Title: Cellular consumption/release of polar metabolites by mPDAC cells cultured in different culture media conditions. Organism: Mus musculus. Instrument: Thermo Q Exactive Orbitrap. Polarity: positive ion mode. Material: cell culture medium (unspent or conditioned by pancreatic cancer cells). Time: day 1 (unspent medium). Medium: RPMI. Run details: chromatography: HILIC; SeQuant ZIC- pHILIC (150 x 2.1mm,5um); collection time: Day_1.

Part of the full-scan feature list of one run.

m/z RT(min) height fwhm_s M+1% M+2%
304.300 3.45 6.0e5 57 - -
302.197 3.45 1.8e5 8 - -
262.144 3.45 1.7e5 13 - -
292.015 3.45 5.8e4 7 - -
284.332 3.47 5.5e5 31 - -
92.062 3.47 1.6e5 7 - -
304.371 3.47 1.1e5 18 - -
210.088 3.47 1.1e5 19 - -
218.139 3.47 8.4e4 11 - -
260.129 3.47 6.5e4 4 - -
496.422 3.47 5.9e4 19 - -
151.097 3.49 6.3e5 8 - -
261.122 3.49 5.9e5 100 - -
168.123 3.49 5.0e5 10 - -
123.050 3.49 4.7e5 7 - -
306.182 3.49 3.7e5 8 - -
165.106 3.49 2.9e5 6 - -
91.113 3.49 2.8e5 28 - -
230.140 3.49 2.1e5 21 - -
374.172 3.49 1.3e5 8 - -
201.112 3.49 1.3e5 5 - -
342.203 3.49 1.3e5 33 - -
280.166 3.51 6.0e5 11 - -
310.132 3.51 5.6e5 7 33 -
159.571 3.51 3.8e5 6 - -
413.108 3.51 3.6e5 6 - -
188.128 3.51 3.5e5 6 - -
152.071 3.51 3.3e5 7 - -
247.167 3.51 3.2e5 7 - -
180.125 3.51 3.1e5 8 - -
220.150 3.51 3.1e5 7 - -
189.124 3.51 2.8e5 6 - -
205.147 3.51 2.7e5 6 - -
204.124 3.51 2.6e5 13 - -
109.124 3.51 2.4e5 18 - -
211.111 3.51 2.4e5 6 - -
194.081 3.51 2.2e5 6 - -
206.058 3.51 2.2e5 6 - -
246.170 3.51 2.1e5 8 - -
100.076 3.51 2.0e5 5 - -
174.113 3.51 1.9e5 11 - -
216.160 3.51 1.8e5 6 - -
208.064 3.51 1.7e5 6 - -
276.181 3.51 1.6e5 8 - -
283.166 3.51 1.5e5 8 - -
119.061 3.51 1.5e5 6 - -
212.129 3.51 1.4e5 10 - -
469.809 3.51 1.4e5 6 - -
104.107 3.51 1.4e5 12 - -
180.102 3.51 1.3e5 10 - -
256.783 3.51 1.3e5 6 - -
307.128 3.51 1.2e5 8 - -
140.119 3.51 1.2e5 7 - -
77.282 3.51 1.2e5 7 - -
86.097 3.51 1.2e5 12 - -
149.337 3.51 1.2e5 10 - -
411.561 3.51 1.1e5 8 - -
865.305 3.51 1.1e5 11 - -
586.850 3.51 1.1e5 7 - -
237.124 3.51 1.0e5 11 - -
132.102 3.51 9.6e4 12 - -
187.097 3.51 9.1e4 7 - -
179.950 3.51 8.9e4 7 - -
250.165 3.51 8.5e4 6 - -
512.417 3.51 8.2e4 17 - -
85.261 3.51 7.8e4 10 - -
287.219 3.51 7.3e4 8 - -
216.124 3.51 6.9e4 19 - -
102.093 3.53 4.9e5 5 - -
162.114 3.53 4.2e5 8 - -
170.093 3.53 3.8e5 8 - -
180.160 3.53 3.6e5 34 - -
127.069 3.53 3.5e5 6 - -
120.102 3.53 3.1e5 70 - -
135.549 3.53 2.9e5 7 - -
84.059 3.53 2.8e5 7 - -
187.060 3.53 2.8e5 5 - -
79.042 3.53 2.4e5 6 - -
553.946 3.53 2.2e5 6 - -
361.188 3.53 2.1e5 5 - -
293.157 3.53 2.0e5 7 - -
662.504 3.53 2.0e5 8 - -
753.787 3.53 1.9e5 12 - -
367.208 3.53 1.9e5 5 - -
159.510 3.53 1.8e5 6 - -
424.001 3.53 1.8e5 6 - -
159.628 3.53 1.7e5 8 - -
142.520 3.53 1.7e5 6 - -
523.466 3.53 1.7e5 8 - -
114.065 3.53 1.7e5 6 - -
402.359 3.53 1.7e5 13 - -
294.446 3.53 1.6e5 6 - -
165.626 3.53 1.5e5 5 - -
235.119 3.53 1.5e5 7 - -
92.482 3.53 1.4e5 7 - -
283.123 3.53 1.4e5 6 - -
245.196 3.53 1.4e5 7 - -
216.328 3.53 1.4e5 8 - -
202.144 3.53 1.4e5 7 - -
193.092 3.53 1.3e5 5 - -
